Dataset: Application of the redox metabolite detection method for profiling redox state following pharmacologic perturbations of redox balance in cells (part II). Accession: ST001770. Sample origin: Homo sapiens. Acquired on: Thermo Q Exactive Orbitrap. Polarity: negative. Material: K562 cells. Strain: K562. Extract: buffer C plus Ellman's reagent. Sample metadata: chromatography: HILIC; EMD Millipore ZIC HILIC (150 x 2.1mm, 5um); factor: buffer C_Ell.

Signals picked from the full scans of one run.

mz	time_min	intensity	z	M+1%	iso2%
170.002	2.78	1.0e7	1	8	35
166.054	2.78	1.2e6	-	-	-
173.105	2.81	1.2e7	1	6	-
128.047	2.81	8.8e6	1	4	1
115.040	2.81	4.3e6	1	6	-
149.998	2.81	1.8e6	1	5	-
179.995	2.85	3.2e6	-	-	-
150.990	2.89	1.1e6	-	-	-
178.992	2.92	4.2e7	-	-	-
148.994	2.92	2.3e7	-	-	-
120.999	2.92	8.4e6	1	7	5
147.020	2.92	1.4e6	-	-	-
178.051	2.96	7.8e6	1	9	-
193.008	2.96	6.8e6	-	-	-
190.055	2.96	1.5e6	1	9	-
94.981	2.99	1.5e6	-	-	-
121.030	3.03	1.8e6	1	7	-
101.061	3.03	1.1e6	1	8	-
121.041	3.03	1.1e6	-	-	-
94.981	3.14	1.4e6	-	-	-
353.050	3.21	2.9e7	1	21	5
447.975	3.23	1.1e6	-	-	-
381.970	3.24	1.8e6	1	19	8
458.909	3.28	1.7e7	-	-	-
460.905	3.28	2.8e6	-	-	-
166.054	3.32	1.3e6	-	-	-
222.982	3.35	8.8e6	-	-	-
120.999	3.35	7.4e6	-	-	-
446.972	3.35	6.7e6	-	-	-
459.913	3.35	2.9e6	-	-	-
274.984	3.35	2.2e6	-	-	-
365.975	3.39	1.1e7	1	16	9
110.991	3.39	3.3e6	-	-	-
170.010	3.46	1.6e6	-	-	-
228.127	3.46	1.5e6	-	-	-
124.992	3.46	1.2e6	-	-	-
307.112	3.48	2.9e6	-	-	-
410.961	3.50	1.4e7	1	15	8
142.963	3.50	1.4e6	-	-	-
110.991	3.53	1.4e7	-	-	-
319.970	3.53	3.6e6	1	12	8
124.994	3.57	5.7e6	-	-	-
168.067	3.57	3.5e6	1	13	-
448.919	3.57	1.0e6	-	-	-
526.863	3.60	1.5e6	-	-	-
426.938	3.64	4.0e8	1	17	12
292.965	3.64	1.3e7	1	12	-
338.958	3.64	7.7e6	-	-	-
289.954	3.64	4.1e6	-	-	-
230.947	3.64	3.0e6	-	-	-
854.888	3.64	2.6e6	1	38	35
291.957	3.64	2.2e6	-	-	-
430.928	3.64	1.7e6	-	-	-
94.981	3.64	1.7e6	-	-	-
124.994	3.67	6.7e6	-	-	-
136.004	3.67	2.8e6	-	-	-
185.961	3.67	2.0e6	-	-	-
876.869	3.67	1.6e6	1	48	30
114.968	3.67	1.4e6	-	-	-
212.965	3.67	1.3e6	-	-	-
124.987	3.67	1.2e6	-	-	-
184.961	3.71	1.3e8	1	6	-
154.963	3.71	4.7e7	1	7	11
138.986	3.71	7.2e6	-	-	-
142.963	3.71	3.2e6	-	-	-
382.948	3.71	2.7e6	1	16	14
128.964	3.71	2.1e6	-	-	-
294.961	3.71	1.7e6	1	13	9
426.962	3.71	1.5e6	-	-	-
170.958	3.71	1.4e6	-	-	-
261.959	3.71	1.3e6	1	17	20
340.954	3.71	1.2e6	-	-	-
126.968	3.74	1.9e7	-	-	-
107.991	3.74	1.1e7	-	-	-
123.009	3.74	2.2e6	-	-	-
844.897	3.74	1.3e6	-	-	-
228.951	3.78	3.3e7	1	8	-
186.957	3.78	1.2e7	-	-	-
289.102	3.78	2.7e6	-	-	-
82.996	3.78	2.2e6	-	-	-
139.989	3.78	1.6e6	-	-	-
129.019	3.78	1.2e6	-	-	-
339.962	3.78	1.2e6	-	-	-
822.914	3.85	4.9e6	1	39	25
494.891	3.89	2.1e6	-	-	-
151.981	3.92	2.8e6	-	-	-
229.959	3.92	2.6e6	-	-	-
416.948	3.92	1.6e6	-	-	-
153.989	3.92	1.2e6	-	-	-
122.991	3.96	3.2e7	-	-	-
111.994	3.96	1.3e6	-	-	-
394.877	3.96	1.1e6	-	-	-
200.013	3.99	1.4e6	-	-	-
214.995	4.03	1.4e6	-	-	-
395.016	4.03	1.3e6	-	-	-
185.969	4.03	1.3e6	-	-	-
395.170	4.03	1.1e6	-	-	-
394.945	4.06	8.0e6	-	-	-
106.996	4.06	2.1e6	-	-	-
87.995	4.06	1.4e6	-	-	-
197.977	4.10	2.5e6	-	-	-
87.996	4.10	1.7e6	-	-	-
258.089	4.10	1.6e6	-	-	-
812.924	4.13	2.7e6	-	-	-
258.990	4.13	2.6e6	-	-	-
234.970	4.13	2.4e6	-	-	-
257.870	4.15	2.1e6	-	-	-
122.991	4.17	5.1e7	-	-	-
257.933	4.17	2.4e6	-	-	-
153.989	4.17	2.3e6	-	-	-
395.176	4.17	2.3e6	-	-	-
395.995	4.17	2.2e6	-	-	-
205.974	4.17	2.0e6	-	-	-
123.999	4.17	1.8e6	-	-	-
394.878	4.17	1.5e6	-	-	-
286.972	4.17	1.4e6	-	-	-
110.991	4.20	3.9e7	-	-	-
138.992	4.20	3.2e6	-	-	-
394.987	4.24	1.5e7	-	-	-
185.969	4.24	2.6e6	-	-	-
212.018	4.24	2.4e6	-	-	-
258.547	4.24	1.6e6	-	-	-
227.000	4.24	1.5e6	-	-	-
233.982	4.26	9.3e6	-	-	-
139.985	4.27	3.7e6	-	-	-
124.987	4.27	3.3e6	-	-	-
258.024	4.27	2.1e6	-	-	-
304.978	4.29	7.6e6	-	-	-
230.990	4.31	4.4e7	-	-	-
213.992	4.31	1.8e7	-	-	-
170.995	4.31	7.9e6	-	-	-
199.983	4.31	5.8e6	-	-	-
257.959	4.31	4.8e6	-	-	-
174.002	4.31	4.5e6	-	-	-
197.977	4.31	3.4e6	-	-	-
233.977	4.31	2.5e6	-	-	-
229.016	4.31	2.3e6	-	-	-
106.996	4.31	2.1e6	-	-	-
286.972	4.31	1.8e6	-	-	-
199.010	4.35	2.0e7	-	-	-
257.970	4.35	2.0e7	-	-	-
138.020	4.35	1.5e7	-	-	-
107.991	4.35	1.5e7	-	-	-
205.987	4.35	1.4e7	-	-	-
124.994	4.35	1.0e7	-	-	-
228.979	4.35	3.5e6	-	-	-
173.007	4.35	2.7e6	-	-	-
153.988	4.35	2.5e6	-	-	-
350.965	4.35	2.3e6	-	-	-
352.981	4.35	2.1e6	-	-	-
257.963	4.38	1.0e7	-	-	-
216.979	4.38	7.3e6	-	-	-
394.931	4.38	6.9e6	-	-	-
258.004	4.38	5.9e6	-	-	-
305.971	4.38	5.5e6	-	-	-
175.010	4.38	5.0e6	-	-	-
229.959	4.38	4.6e6	-	-	-
232.986	4.38	4.5e6	-	-	-
201.021	4.38	3.8e6	-	-	-
226.009	4.38	3.3e6	-	-	-
394.758	4.38	2.4e6	-	-	-
188.984	4.38	2.1e6	-	-	-
245.982	4.40	4.7e6	-	-	-
350.976	4.42	7.0e7	-	-	-
242.982	4.42	2.0e7	-	-	-
214.987	4.42	4.4e6	-	-	-
201.002	4.42	4.2e6	-	-	-
258.094	4.42	3.9e6	-	-	-
120.999	4.42	2.4e6	-	-	-
260.988	4.45	2.9e7	-	-	-
308.981	4.45	2.7e7	-	-	-
227.005	4.45	2.5e7	-	-	-
274.980	4.45	1.1e7	-	-	-
258.030	4.45	3.7e6	-	-	-
257.955	4.45	3.4e6	-	-	-
258.012	4.45	2.8e6	-	-	-
228.996	4.45	2.5e6	-	-	-
394.873	4.45	1.8e6	-	-	-
395.023	4.45	1.3e6	-	-	-
257.967	4.49	2.6e7	-	-	-
277.976	4.49	8.3e6	-	-	-
352.971	4.49	6.9e6	-	-	-
123.994	4.49	4.9e6	-	-	-
232.993	4.49	4.6e6	-	-	-
256.974	4.49	4.4e6	-	-	-
257.937	4.49	3.9e6	-	-	-
168.984	4.49	3.6e6	-	-	-
258.008	4.49	3.4e6	-	-	-
214.995	4.49	3.3e6	-	-	-
87.009	4.49	2.1e6	-	-	-
169.992	4.52	1.1e8	-	-	-
197.987	4.52	1.1e8	-	-	-
110.991	4.52	5.4e7	1	6	-
200.018	4.52	3.1e7	-	-	-
139.989	4.52	3.1e7	-	-	-
140.982	4.52	2.4e7	-	-	-
215.995	4.52	8.9e6	-	-	-
261.973	4.52	7.3e6	-	-	-
151.981	4.52	6.3e6	-	-	-
177.979	4.52	4.7e6	-	-	-
225.997	4.52	3.4e6	-	-	-
234.970	4.52	3.0e6	-	-	-
228.008	4.52	2.5e6	-	-	-
243.985	4.52	2.5e6	-	-	-
795.941	4.52	1.9e6	-	-	-
275.973	4.54	6.3e6	-	-	-
261.533	4.54	2.0e6	-	-	-
154.985	4.56	1.4e7	-	-	-
172.023	4.56	1.2e7	-	-	-
204.979	4.56	9.4e6	-	-	-
276.982	4.56	6.8e6	-	-	-
155.993	4.56	6.4e6	-	-	-
201.992	4.56	4.8e6	-	-	-
257.871	4.56	4.0e6	-	-	-
229.959	4.56	4.0e6	-	-	-
87.996	4.56	4.0e6	-	-	-
202.987	4.56	3.8e6	-	-	-
123.986	4.56	3.4e6	-	-	-
262.983	4.56	3.1e6	-	-	-
87.995	4.56	2.7e6	-	-	-
233.986	4.56	2.3e6	-	-	-
350.965	4.56	2.2e6	-	-	-
241.974	4.56	2.0e6	-	-	-
394.754	4.58	2.4e6	-	-	-
261.525	4.58	1.4e6	-	-	-
790.942	4.59	3.7e8	1	35	23
87.885	4.59	1.2e7	-	-	-
87.883	4.59	9.3e6	-	-	-
197.481	4.59	4.9e6	-	-	-
261.996	4.59	4.5e6	-	-	-
309.985	4.59	3.7e6	-	-	-
134.007	4.59	3.4e6	-	-	-
123.999	4.59	2.8e6	-	-	-
164.989	4.59	2.7e6	-	-	-
200.013	4.59	2.5e6	-	-	-
301.012	4.59	2.4e6	-	-	-
88.105	4.59	2.4e6	-	-	-
305.978	4.59	1.6e6	-	-	-
257.982	4.63	3.7e9	1	13	9
394.966	4.63	3.0e9	1	17	8
229.987	4.63	3.7e8	-	-	-
306.986	4.63	3.3e8	1	11	1
153.997	4.63	1.3e8	1	6	-
303.975	4.63	5.4e7	-	-	-
231.990	4.63	3.2e7	-	-	-
793.942	4.63	2.9e7	1	29	-
228.013	4.63	1.8e7	-	-	-
203.995	4.63	1.0e7	-	-	-
276.988	4.63	9.9e6	-	-	-
230.981	4.63	9.7e6	-	-	-
171.988	4.63	7.5e6	-	-	-
171.015	4.63	6.6e6	-	-	-
135.986	4.63	6.4e6	-	-	-
398.956	4.63	6.1e6	-	-	-
174.984	4.63	5.8e6	-	-	-
98.743	4.63	5.2e6	-	-	-
174.002	4.63	3.6e6	-	-	-
138.992	4.63	3.3e6	-	-	-
321.985	4.63	3.1e6	-	-	-
212.984	4.63	3.1e6	-	-	-
138.986	4.66	4.7e8	-	-	-
152.989	4.66	2.6e8	1	7	-
275.980	4.66	7.7e7	-	-	-
273.976	4.66	7.3e7	-	-	-
122.991	4.66	6.2e7	-	-	-
196.979	4.66	4.0e7	-	-	-
231.982	4.66	3.2e7	-	-	-
261.980	4.66	2.8e7	-	-	-
260.992	4.66	2.4e7	-	-	-
232.974	4.66	2.3e7	-	-	-
394.939	4.66	1.8e7	1	9	-
244.973	4.66	9.6e6	-	-	-
198.990	4.66	8.7e6	-	-	-
258.092	4.66	5.0e6	-	-	-
162.002	4.66	4.9e6	-	-	-
198.002	4.66	3.9e6	-	-	-
277.995	4.66	3.0e6	-	-	-
395.174	4.66	2.9e6	-	-	-
262.989	4.66	2.9e6	-	-	-
306.967	4.66	2.7e6	-	-	-
112.987	4.66	2.3e6	-	-	-
78.906	4.66	2.0e6	-	-	-
286.972	4.68	1.7e6	-	-	-
218.104	4.70	1.6e7	-	-	-
217.987	4.70	7.0e6	-	-	-
106.996	4.70	3.2e6	-	-	-
138.980	4.70	3.2e6	-	-	-
205.974	4.70	3.0e6	-	-	-
257.937	4.70	3.0e6	-	-	-
94.996	4.70	2.9e6	-	-	-
185.969	4.70	2.9e6	-	-	-
258.016	4.70	1.7e6	-	-	-
395.015	4.70	1.6e6	-	-	-
258.000	4.72	1.0e7	-	-	-
395.000	4.72	6.7e6	-	-	-
351.979	4.73	1.1e7	1	17	-
257.874	4.73	2.4e6	-	-	-
233.977	4.73	1.7e6	-	-	-
307.112	4.75	1.5e7	1	17	-
394.760	4.75	1.7e6	-	-	-
228.127	4.77	7.4e6	1	14	-
506.948	4.77	2.3e6	-	-	-
229.975	4.77	1.5e6	-	-	-
164.072	4.80	2.5e7	1	9	-
167.005	4.80	2.2e6	-	-	-
229.135	4.80	1.6e6	-	-	-
281.249	4.80	1.2e6	-	-	-
130.051	4.84	1.7e6	-	-	-
181.992	4.84	1.1e6	-	-	-
94.981	4.88	1.5e6	-	-	-
812.924	4.91	3.3e6	-	-	-
561.992	4.91	3.0e6	1	29	14
166.018	4.91	2.1e6	-	-	-
416.948	4.91	1.4e6	-	-	-
426.937	4.91	1.3e6	-	-	-
494.891	4.91	1.1e6	-	-	-
184.961	4.91	1.1e6	-	-	-
181.051	4.98	2.1e6	-	-	-
167.035	5.02	2.0e6	-	-	-
228.013	5.09	6.3e7	1	12	-
272.003	5.09	2.8e7	1	14	5
198.015	5.09	1.6e7	1	13	-
170.020	5.09	1.5e6	-	-	-
269.039	5.12	3.5e6	1	24	-
362.994	5.16	8.5e7	1	15	4
275.013	5.16	7.4e7	1	14	4
758.971	5.16	1.7e7	1	35	17
245.015	5.16	7.9e6	-	-	-
130.087	5.16	3.2e6	-	-	-
230.008	5.16	2.6e6	1	18	-
217.021	5.16	2.5e6	-	-	-
126.986	5.16	1.6e6	-	-	-
319.004	5.23	1.8e6	1	17	-
89.025	5.30	3.2e7	-	-	-
131.091	5.30	5.3e6	1	3	-
160.062	5.30	1.2e6	-	-	-
726.997	5.34	8.3e6	1	34	15
130.087	5.37	8.5e7	-	-	-
137.105	5.37	1.4e6	-	-	-
89.024	5.44	3.6e8	-	-	-
89.021	5.48	2.6e6	-	-	-
129.019	5.52	1.5e6	-	-	-
89.024	5.59	4.0e8	1	3	-
187.042	5.66	1.0e7	1	7	1
89.027	5.66	5.0e6	-	-	-
91.029	5.66	2.8e6	-	-	-
89.028	5.66	2.8e6	-	-	-
186.046	5.66	2.5e6	-	-	-
89.022	5.66	2.2e6	-	-	-
89.029	5.66	1.2e6	-	-	-
89.024	5.69	3.9e8	-	-	-
166.055	5.73	1.2e6	-	-	-
89.022	5.77	1.7e6	-	-	-
130.087	5.80	5.9e7	-	-	-
89.025	5.95	1.3e8	-	-	-
203.083	6.13	6.2e6	1	12	1
129.019	6.13	5.9e6	-	-	-
148.044	6.13	4.5e6	1	6	5
142.999	6.13	2.3e6	1	7	-
89.025	6.20	1.6e7	-	-	-
254.016	6.23	6.9e6	1	8	-
236.005	6.27	1.5e6	-	-	-
320.063	6.38	1.0e7	1	14	2
302.052	6.38	6.7e6	1	12	1
142.999	6.38	3.6e6	-	-	-
279.060	6.40	3.8e6	1	9	-
128.035	6.42	5.6e8	1	6	1
364.992	6.42	1.6e8	1	16	8
153.997	6.42	6.5e6	1	7	5
173.009	6.42	5.7e6	1	7	-
752.977	6.42	3.5e6	1	35	21
257.078	6.42	3.4e6	1	13	-
730.993	6.42	2.8e6	1	38	-
165.997	6.42	2.2e6	-	-	-
386.974	6.42	2.2e6	1	11	5
129.032	6.42	1.9e6	-	-	-
651.092	6.42	1.9e6	1	34	14
150.017	6.42	1.7e6	-	-	-
321.001	6.43	3.3e6	1	17	14
274.000	6.45	2.3e7	1	14	10
230.011	6.45	6.5e6	1	13	9
123.999	6.45	3.4e6	1	6	-
241.021	6.45	2.6e6	1	19	7
150.002	6.45	1.9e6	-	-	-
197.031	6.45	1.9e6	-	-	-
167.005	6.45	1.5e6	-	-	-
155.010	6.45	1.5e6	-	-	-
254.016	6.52	6.4e6	1	6	2
236.005	6.52	1.6e6	1	7	-
146.046	6.56	8.9e6	1	5	1
94.981	6.56	1.3e6	-	-	-
166.055	6.60	1.0e6	-	-	-
189.041	6.63	2.2e6	1	8	-
94.981	6.67	1.5e6	-	-	-
243.062	6.67	1.4e6	1	9	1
126.905	6.71	2.7e6	-	-	-
302.052	6.71	1.1e6	1	13	-
320.063	6.74	1.7e6	-	-	-
75.009	6.85	1.1e6	-	-	-
142.999	6.89	1.1e6	-	-	-
